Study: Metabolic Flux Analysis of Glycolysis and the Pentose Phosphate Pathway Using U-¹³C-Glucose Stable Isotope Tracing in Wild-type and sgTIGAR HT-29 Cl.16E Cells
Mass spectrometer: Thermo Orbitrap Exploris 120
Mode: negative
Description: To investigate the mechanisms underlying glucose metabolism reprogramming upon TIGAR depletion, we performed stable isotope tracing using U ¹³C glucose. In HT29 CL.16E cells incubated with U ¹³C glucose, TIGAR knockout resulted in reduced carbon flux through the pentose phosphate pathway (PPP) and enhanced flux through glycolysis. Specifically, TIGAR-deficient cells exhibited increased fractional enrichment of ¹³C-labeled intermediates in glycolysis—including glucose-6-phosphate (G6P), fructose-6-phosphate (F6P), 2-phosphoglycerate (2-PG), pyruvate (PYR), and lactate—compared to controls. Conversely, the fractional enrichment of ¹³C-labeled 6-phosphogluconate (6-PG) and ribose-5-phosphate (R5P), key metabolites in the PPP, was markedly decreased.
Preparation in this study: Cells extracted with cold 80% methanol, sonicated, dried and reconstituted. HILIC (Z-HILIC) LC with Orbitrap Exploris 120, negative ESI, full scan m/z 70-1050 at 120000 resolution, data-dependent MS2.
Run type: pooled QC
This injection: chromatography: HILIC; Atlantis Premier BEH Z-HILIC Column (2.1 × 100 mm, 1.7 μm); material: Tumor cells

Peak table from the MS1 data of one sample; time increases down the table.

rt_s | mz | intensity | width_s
251 | 145.0269 | 9.3e5 | 3
251 | 855.0011 | 8.9e5 | 2
251 | 76.8974 | 1.1e6 | 1
252 | 701.0227 | 1.2e6 | 9
252 | 88.6723 | 9.7e5 | 12
252 | 472.0367 | 1.1e6 | 12
252 | 694.0765 | 1.0e6 | 3
252 | 158.2606 | 8.8e5 | 3
252 | 96.7573 | 8.5e5 | 7
253 | 76.2563 | 9.7e5 | 12
253 | 606.9972 | 9.7e5 | 5
254 | 390.0336 | 1.2e6 | 7
255 | 308.0307 | 1.2e6 | 6
255 | 345.0157 | 1.1e6 | 5
256 | 550.9892 | 1.1e6 | 6
257 | 124.0016 | 1.1e6 | 5
257 | 223.0057 | 1.1e6 | 7
257 | 813.0151 | 1.2e6 | 14
257 | 800.0499 | 1.0e6 | 5
258 | 190.0154 | 9.8e5 | 2
258 | 436.0249 | 8.1e5 | 3
258 | 895.0175 | 7.4e5 | 13
259 | 84.9906 | 8.0e5 | 6
259 | 485.0028 | 1.2e6 | 14
259 | 306.0379 | 7.4e5 | 2
259 | 634.0733 | 6.5e5 | 3
259 | 905.0094 | 4.5e5 | 4
260 | 693.0765 | 4.1e5 | 6
260 | 241.0926 | 4.3e5 | 5
261 | 263.0124 | 5.0e5 | 8
261 | 447.0663 | 4.7e5 | 6
261 | 170.0434 | 4.3e5 | 6
261 | 932.5283 | 7.5e5 | 3
261 | 823.0075 | 5.3e5 | 4
262 | 455.0133 | 6.4e5 | 6
262 | 650.0119 | 5.1e5 | 6
262 | 423.1121 | 7.0e5 | 3
262 | 568.0104 | 3.8e5 | 4
262 | 772.9957 | 3.5e5 | 6
263 | 944.0069 | 9.7e5 | 10
263 | 862.0040 | 9.1e5 | 4
263 | 780.0017 | 7.8e5 | 5
263 | 305.0788 | 4.9e5 | 11
263 | 472.0039 | 4.4e5 | 8
263 | 821.5035 | 4.2e5 | 4
263 | 283.0284 | 4.1e5 | 6
263 | 955.9872 | 3.4e5 | 6
264 | 914.9854 | 6.8e5 | 5
264 | 996.9892 | 5.6e5 | 3
264 | 1037.9907 | 3.0e5 | 5
264 | 651.0094 | 2.6e5 | 5
264 | 634.0043 | 2.5e5 | 4
264 | 783.0256 | 2.4e5 | 5
264 | 832.9829 | 7.0e5 | 7
264 | 1008.9705 | 6.4e5 | 8
264 | 328.0448 | 5.5e5 | 5
264 | 718.0112 | 4.1e5 | 5
264 | 100.0404 | 3.3e5 | 6
264 | 860.9945 | 3.1e5 | 7
264 | 328.9844 | 2.8e5 | 8
264 | 1000.9824 | 2.7e5 | 5
265 | 791.9815 | 6.6e5 | 7
265 | 967.9676 | 4.8e5 | 3
265 | 778.9915 | 3.3e5 | 2
265 | 673.0270 | 2.4e5 | 5
265 | 248.0376 | 2.0e5 | 6
265 | 492.0509 | 1.1e6 | 7
265 | 410.0478 | 9.0e5 | 6
265 | 820.0624 | 7.0e5 | 5
265 | 874.4862 | 4.4e5 | 4
265 | 780.5017 | 2.7e5 | 4
265 | 574.0540 | 9.9e5 | 7
265 | 656.0571 | 9.7e5 | 7
265 | 738.0595 | 9.1e5 | 6
265 | 902.0661 | 5.1e5 | 3
265 | 750.9791 | 4.6e5 | 7
265 | 754.9732 | 4.1e5 | 7
265 | 733.0130 | 2.5e5 | 6
266 | 840.9717 | 2.3e5 | 5
266 | 1016.9567 | 1.6e5 | 3
266 | 402.9998 | 6.9e5 | 10
266 | 844.9638 | 5.5e5 | 8
266 | 636.0107 | 4.7e5 | 8
266 | 668.9766 | 2.4e5 | 3
266 | 610.9894 | 1.9e5 | 2
266 | 814.0178 | 1.8e5 | 4
266 | 762.0212 | 1.4e5 | 3
267 | 836.9768 | 3.4e5 | 6
267 | 968.4692 | 2.1e5 | 4
267 | 975.9550 | 1.6e5 | 3
267 | 225.9944 | 6.2e5 | 8
267 | 885.9642 | 3.5e5 | 6
267 | 803.9620 | 3.4e5 | 5
267 | 938.9466 | 2.6e5 | 4
267 | 852.9522 | 2.1e5 | 4
267 | 758.9665 | 2.0e5 | 2
267 | 416.0520 | 1.4e5 | 2
267 | 881.9723 | 1.4e5 | 3
268 | 93.0206 | 1.2e6 | 3
268 | 926.9668 | 6.7e5 | 7
268 | 390.0008 | 6.6e5 | 8
268 | 112.0516 | 5.0e5 | 32
268 | 893.9520 | 2.7e5 | 4
268 | 411.9911 | 1.7e5 | 4
268 | 626.0430 | 1.4e5 | 3
268 | 119.0170 | 8.0e5 | 4
268 | 114.0561 | 4.9e5 | 31
268 | 762.9601 | 3.3e5 | 5
268 | 934.9546 | 2.5e5 | 4
268 | 423.1121 | 1.7e5 | 3
269 | 89.0244 | 6.7e5 | 8
269 | 709.9781 | 3.6e5 | 7
269 | 672.9705 | 3.4e5 | 8
269 | 897.9456 | 2.2e5 | 4
269 | 243.0486 | 2.0e5 | 3
269 | 1032.9321 | 1.5e5 | 3
269 | 751.4818 | 1.5e5 | 3
269 | 113.0244 | 2.7e5 | 6
269 | 696.9888 | 2.7e5 | 5
269 | 335.1477 | 1.8e5 | 6
269 | 856.9442 | 1.6e5 | 3
269 | 246.9811 | 1.5e5 | 4
269 | 927.9708 | 1.3e5 | 3
269 | 525.1437 | 1.3e5 | 2
269 | 153.0169 | 1.2e5 | 2
269 | 443.1406 | 5.4e5 | 4
269 | 281.0878 | 2.0e5 | 5
270 | 119.0170 | 1.1e6 | 5
270 | 187.0976 | 3.0e5 | 3
270 | 83.0250 | 2.2e5 | 4
270 | 235.9736 | 1.8e5 | 7
270 | 209.0795 | 1.4e5 | 3
270 | 131.0350 | 1.3e5 | 6
270 | 566.0431 | 9.4e5 | 2
270 | 484.0401 | 8.7e5 | 5
270 | 648.0463 | 8.2e5 | 2
270 | 672.0077 | 4.8e5 | 2
270 | 730.0489 | 4.6e5 | 2
270 | 754.0107 | 4.4e5 | 2
270 | 836.0137 | 3.0e5 | 2
270 | 590.0043 | 2.9e5 | 2
270 | 302.0647 | 2.3e5 | 3
270 | 687.9816 | 1.2e5 | 5
271 | 238.0309 | 8.9e5 | 4
271 | 223.0281 | 5.7e5 | 19
271 | 769.0211 | 3.4e5 | 3
271 | 506.1355 | 3.1e5 | 4
271 | 851.0243 | 2.2e5 | 2
271 | 524.0326 | 1.9e5 | 5
271 | 166.9837 | 1.5e5 | 7
271 | 249.0162 | 7.5e5 | 9
271 | 581.0540 | 7.1e5 | 3
271 | 499.0509 | 6.9e5 | 3
271 | 663.0571 | 5.8e5 | 3
271 | 687.0184 | 4.3e5 | 4
271 | 702.0295 | 4.2e5 | 3
271 | 85.0295 | 3.3e5 | 6
271 | 299.0079 | 3.2e5 | 3
271 | 760.0712 | 2.5e5 | 3
271 | 866.0358 | 2.5e5 | 3
271 | 745.0602 | 2.3e5 | 2
271 | 620.0259 | 2.0e5 | 3
271 | 605.0153 | 2.0e5 | 3
271 | 119.0349 | 1.6e5 | 4
271 | 539.0435 | 1.5e5 | 4
271 | 963.0511 | 1.5e5 | 3
271 | 222.0300 | 1.4e5 | 5
271 | 360.0263 | 1.3e5 | 4
272 | 135.0299 | 1.2e6 | 4
272 | 335.0448 | 1.1e6 | 3
272 | 417.0478 | 1.0e6 | 3
272 | 514.0619 | 6.4e5 | 2
272 | 596.0649 | 5.9e5 | 3
272 | 678.0677 | 5.5e5 | 3
272 | 292.0650 | 5.3e5 | 3
272 | 253.0418 | 4.2e5 | 3
272 | 350.0556 | 3.9e5 | 2
272 | 611.0759 | 3.5e5 | 2
272 | 784.0319 | 3.4e5 | 3
272 | 295.1024 | 3.4e5 | 3
272 | 124.0074 | 3.1e5 | 4
272 | 799.0425 | 3.0e5 | 2
272 | 129.0194 | 2.9e5 | 5
272 | 460.1672 | 2.8e5 | 3
272 | 529.0732 | 2.5e5 | 2
272 | 156.9442 | 2.4e5 | 3
272 | 775.0817 | 2.1e5 | 2
272 | 881.0472 | 2.0e5 | 4
272 | 241.0931 | 1.9e5 | 3
272 | 445.1310 | 1.8e5 | 4
272 | 336.0914 | 1.7e5 | 3
272 | 186.0384 | 1.7e5 | 3
272 | 290.0881 | 1.6e5 | 3
272 | 896.0581 | 1.5e5 | 2
272 | 554.0544 | 1.4e5 | 3
272 | 280.9973 | 1.3e5 | 2
272 | 523.0124 | 1.2e5 | 4
272 | 265.1478 | 1.2e5 | 5
272 | 89.0244 | 1.2e6 | 6
272 | 178.9837 | 1.2e6 | 3
272 | 177.0404 | 8.1e5 | 4
272 | 280.0285 | 7.8e5 | 5
272 | 251.0761 | 7.7e5 | 3
272 | 75.0087 | 6.6e5 | 3
272 | 432.0585 | 4.9e5 | 3
272 | 342.0573 | 4.4e5 | 3
272 | 83.0251 | 4.3e5 | 5
272 | 693.0788 | 4.1e5 | 3
272 | 161.0455 | 4.0e5 | 7
272 | 232.9248 | 3.4e5 | 3
272 | 298.1296 | 3.1e5 | 5
272 | 416.1412 | 2.7e5 | 3
272 | 197.9937 | 2.5e5 | 3
272 | 101.0244 | 2.5e5 | 4
272 | 173.9574 | 2.2e5 | 3
272 | 327.0462 | 2.1e5 | 3
272 | 75.0218 | 1.9e5 | 3
272 | 790.0941 | 1.8e5 | 2
272 | 198.9912 | 1.8e5 | 4
272 | 268.0527 | 1.7e5 | 2
272 | 181.0717 | 1.7e5 | 4
272 | 130.0510 | 1.7e5 | 4
272 | 99.0087 | 1.6e5 | 4
272 | 174.9547 | 1.5e5 | 2
272 | 422.1781 | 1.4e5 | 3
272 | 232.0438 | 1.3e5 | 5
272 | 216.0364 | 1.3e5 | 2
272 | 179.9832 | 1.3e5 | 3
273 | 93.0206 | 1.2e6 | 2
273 | 179.0561 | 7.9e5 | 4
273 | 404.1045 | 6.4e5 | 4
273 | 152.9958 | 5.6e5 | 2
273 | 72.0091 | 3.0e5 | 3
273 | 330.0207 | 2.9e5 | 2
273 | 71.0138 | 2.8e5 | 4
273 | 93.0458 | 2.8e5 | 6
273 | 256.9610 | 2.7e5 | 3
273 | 131.9834 | 2.4e5 | 4
273 | 136.0516 | 2.2e5 | 6
273 | 110.0724 | 2.0e5 | 3
273 | 293.0044 | 1.7e5 | 3
273 | 270.1347 | 1.7e5 | 4
273 | 813.0585 | 1.7e5 | 2
273 | 229.0806 | 1.7e5 | 3
273 | 147.0300 | 1.5e5 | 4
273 | 377.0857 | 1.5e5 | 3
273 | 112.0153 | 1.4e5 | 5
273 | 136.0265 | 1.3e5 | 4
273 | 211.0013 | 9.7e5 | 3
273 | 185.0543 | 7.9e5 | 3
273 | 84.9906 | 5.5e5 | 3
273 | 112.9856 | 4.3e5 | 19
273 | 137.0357 | 3.3e5 | 6
273 | 80.0016 | 2.6e5 | 3
273 | 135.0425 | 2.3e5 | 3
273 | 160.0376 | 2.3e5 | 6
273 | 431.0635 | 2.2e5 | 2
273 | 250.9758 | 2.0e5 | 2
273 | 149.0456 | 2.0e5 | 3
273 | 349.0603 | 1.9e5 | 2
273 | 119.0237 | 1.8e5 | 3
273 | 104.0128 | 1.6e5 | 2
273 | 610.0798 | 1.5e5 | 2
273 | 126.9051 | 1.5e5 | 9
273 | 92.0128 | 1.4e5 | 3
273 | 121.0155 | 1.4e5 | 5
273 | 216.0818 | 1.3e5 | 2
273 | 128.0353 | 9.6e5 | 2
273 | 170.0435 | 8.6e5 | 3
273 | 109.0407 | 6.6e5 | 2
273 | 96.0203 | 3.2e5 | 3
273 | 173.0180 | 2.8e5 | 3
273 | 144.0315 | 2.1e5 | 2
273 | 146.0346 | 1.9e5 | 4
273 | 220.0075 | 1.9e5 | 7
273 | 595.0700 | 1.9e5 | 2
274 | 269.0879 | 3.6e5 | 3
274 | 256.0914 | 2.9e5 | 2
274 | 487.1780 | 2.9e5 | 2
274 | 228.0685 | 2.0e5 | 4
274 | 334.0497 | 1.5e5 | 3
274 | 286.1020 | 1.0e6 | 4
274 | 332.0830 | 2.2e5 | 3
274 | 212.0287 | 2.0e5 | 3
274 | 118.0160 | 1.8e5 | 2
274 | 428.2150 | 1.8e5 | 3
274 | 101.0720 | 1.7e5 | 3
275 | 322.1133 | 3.6e5 | 4
275 | 363.1019 | 1.6e5 | 2
275 | 146.0592 | 1.6e5 | 3
275 | 99.0064 | 1.6e5 | 11
275 | 652.0908 | 1.3e5 | 2
275 | 570.0880 | 1.3e5 | 3
275 | 167.0438 | 5.6e5 | 3
275 | 413.0530 | 4.2e5 | 4
275 | 495.0563 | 3.1e5 | 4
275 | 391.0710 | 3.1e5 | 4
275 | 249.0469 | 2.7e5 | 4
275 | 555.0774 | 2.7e5 | 3
275 | 309.0679 | 2.4e5 | 4
275 | 473.0743 | 2.4e5 | 4
275 | 331.0500 | 2.2e5 | 4
275 | 141.0242 | 1.5e5 | 6
275 | 559.1215 | 1.2e5 | 2
276 | 577.0591 | 2.3e5 | 4
276 | 637.0807 | 1.9e5 | 3
276 | 743.0443 | 1.8e5 | 3
276 | 719.0833 | 1.5e5 | 3
276 | 825.0471 | 1.4e5 | 4
277 | 469.0292 | 9.6e5 | 6
277 | 738.9995 | 4.4e5 | 5
277 | 410.9872 | 4.3e5 | 6
277 | 754.9746 | 1.7e5 | 4
277 | 141.0226 | 1.3e5 | 5
277 | 574.9935 | 5.2e5 | 5
277 | 509.0218 | 2.8e5 | 5
277 | 116.9725 | 2.8e5 | 7
277 | 821.0029 | 2.6e5 | 4
277 | 672.9713 | 2.2e5 | 5
277 | 590.9673 | 1.6e5 | 4
277 | 614.9857 | 1.5e5 | 5
277 | 696.9896 | 1.4e5 | 4
278 | 116.9286 | 9.4e5 | 9
278 | 551.0323 | 8.2e5 | 6
278 | 656.9965 | 6.3e5 | 5
278 | 633.0352 | 5.7e5 | 6
278 | 492.9904 | 3.5e5 | 5
278 | 194.9058 | 3.2e5 | 8
278 | 345.0155 | 2.9e5 | 5
278 | 427.0184 | 2.3e5 | 5
278 | 715.0385 | 1.9e5 | 6
278 | 649.0095 | 1.5e5 | 5
278 | 328.9842 | 1.5e5 | 5
278 | 903.0056 | 1.3e5 | 4
278 | 591.0255 | 1.2e5 | 5
278 | 85.0043 | 4.8e5 | 19
278 | 119.9470 | 1.5e5 | 6
278 | 567.0064 | 1.3e5 | 6
279 | 160.9354 | 2.8e5 | 3
279 | 832.0964 | 2.3e5 | 3
279 | 378.1516 | 2.1e5 | 3
279 | 750.9778 | 1.6e5 | 3
280 | 93.0207 | 1.2e6 | 3
280 | 84.9907 | 5.0e5 | 3
280 | 563.0115 | 4.5e5 | 4
280 | 645.0141 | 2.8e5 | 3
280 | 158.9391 | 2.8e5 | 15
280 | 135.0425 | 2.1e5 | 3
280 | 121.0156 | 1.8e5 | 6
280 | 750.0927 | 1.7e5 | 4
280 | 502.9904 | 1.6e5 | 3
280 | 201.0879 | 1.5e5 | 2
280 | 668.9750 | 1.3e5 | 2
280 | 914.0980 | 1.2e5 | 2
280 | 102.0560 | 9.3e5 | 1
280 | 481.0082 | 5.8e5 | 4
280 | 128.0353 | 4.0e5 | 4
280 | 176.0441 | 3.6e5 | 4
280 | 145.0268 | 3.2e5 | 3
280 | 164.0387 | 3.1e5 | 4
280 | 644.1289 | 3.0e5 | 4
280 | 331.1137 | 2.8e5 | 4
280 | 136.0516 | 2.8e5 | 4
280 | 286.1020 | 2.7e5 | 3
280 | 175.0724 | 2.7e5 | 4
280 | 322.1130 | 2.3e5 | 3
280 | 250.9758 | 1.8e5 | 6
280 | 402.1648 | 1.5e5 | 2
280 | 578.0995 | 1.3e5 | 3
280 | 155.0462 | 1.2e5 | 6
281 | 319.0911 | 1.2e6 | 2
281 | 152.9958 | 1.1e6 | 3
281 | 135.0299 | 1.0e6 | 5
281 | 137.0357 | 7.6e5 | 4
281 | 480.1228 | 7.5e5 | 4
281 | 177.0404 | 6.7e5 | 4
281 | 259.0911 | 5.6e5 | 2
281 | 72.0091 | 5.5e5 | 2
281 | 295.1024 | 5.4e5 | 3
281 | 562.1261 | 4.7e5 | 4
281 | 399.0049 | 4.6e5 | 4
281 | 375.1536 | 4.2e5 | 2
281 | 87.0087 | 3.5e5 | 5
281 | 656.1080 | 2.8e5 | 3
281 | 110.0724 | 2.7e5 | 4
281 | 259.0128 | 2.7e5 | 4
281 | 324.0829 | 2.4e5 | 3
281 | 901.2315 | 2.3e5 | 3
281 | 274.9913 | 2.2e5 | 4
281 | 411.1650 | 2.2e5 | 2
281 | 155.0594 | 2.0e5 | 5
281 | 726.1316 | 1.5e5 | 3
281 | 158.0435 | 1.5e5 | 3
281 | 292.0725 | 1.4e5 | 3
281 | 253.0564 | 1.4e5 | 5
281 | 925.1924 | 1.3e5 | 3
281 | 171.0064 | 1.1e6 | 3
281 | 655.2225 | 9.8e5 | 3
281 | 737.2255 | 9.2e5 | 3
281 | 75.0087 | 7.1e5 | 4
